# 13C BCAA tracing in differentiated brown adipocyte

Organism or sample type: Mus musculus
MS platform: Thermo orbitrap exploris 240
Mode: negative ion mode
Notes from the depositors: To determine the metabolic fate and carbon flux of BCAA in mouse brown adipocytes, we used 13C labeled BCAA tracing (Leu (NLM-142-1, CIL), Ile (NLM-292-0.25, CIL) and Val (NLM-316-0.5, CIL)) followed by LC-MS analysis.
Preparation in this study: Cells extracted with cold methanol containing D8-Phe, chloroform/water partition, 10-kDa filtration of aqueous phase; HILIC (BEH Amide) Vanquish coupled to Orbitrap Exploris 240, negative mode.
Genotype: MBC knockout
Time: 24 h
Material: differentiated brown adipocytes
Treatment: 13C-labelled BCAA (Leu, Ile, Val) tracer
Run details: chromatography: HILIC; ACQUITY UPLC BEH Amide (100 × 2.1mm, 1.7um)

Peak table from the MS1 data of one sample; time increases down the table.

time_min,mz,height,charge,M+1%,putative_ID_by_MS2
3.54,236.093,1.1e6,1,12,N-lactoyl-phenylalanine; C12H15NO4 [M-H]-
3.55,112.986,1.8e6,-,-,
3.58,307.112,4.8e6,1,15,C15H19N2O3S-
3.58,345.085,1.4e6,-,-,
3.59,112.986,2.7e6,-,-,
3.60,89.024,3.5e6,-,-,C3H5O3-
3.67,166.018,1.2e6,-,-,
3.69,122.072,4.4e7,1,0,
3.69,209.949,1.4e7,-,-,
3.69,89.024,4.3e6,1,5,C3H5O3-
3.69,112.986,3.9e6,1,2,
3.69,182.930,3.8e6,1,11,
3.69,213.017,3.7e6,1,6,
3.69,152.002,2.4e6,-,-,C3H6NO4S-
3.69,92.928,1.5e6,-,-,
3.69,134.047,1.2e6,-,-,C5H4N5-
3.70,122.073,5.5e7,1,0,
3.70,98.025,5.3e6,1,12,
3.70,192.067,4.3e6,-,-,C10H11NO3 [M-H]-
3.70,121.069,2.3e6,1,15,
3.71,117.056,1.0e7,1,5,C5H9O3-
3.74,98.025,5.1e6,-,-,
3.74,89.024,2.7e6,-,-,
3.75,146.966,2.1e6,-,-,
3.77,192.067,1.0e7,1,10,
3.77,112.986,2.1e6,1,3,
3.80,181.051,3.5e6,1,9,
3.88,146.966,2.3e6,-,-,
3.88,436.283,2.0e6,1,24,C21H43NO6P-
3.89,98.025,3.4e6,-,-,
3.89,141.017,1.3e6,-,-,C4H6NaO4-
3.91,115.004,1.6e6,-,-,
3.92,151.061,3.7e6,-,-,
3.92,89.024,1.9e6,-,-,C3H5O3-
3.94,98.025,4.0e6,-,-,
3.95,112.986,1.4e6,-,-,
3.95,554.347,1.2e6,1,35,
3.96,98.025,4.0e6,-,-,
3.96,101.024,1.1e6,-,-,C4H5O3-
3.99,115.004,4.5e6,-,-,
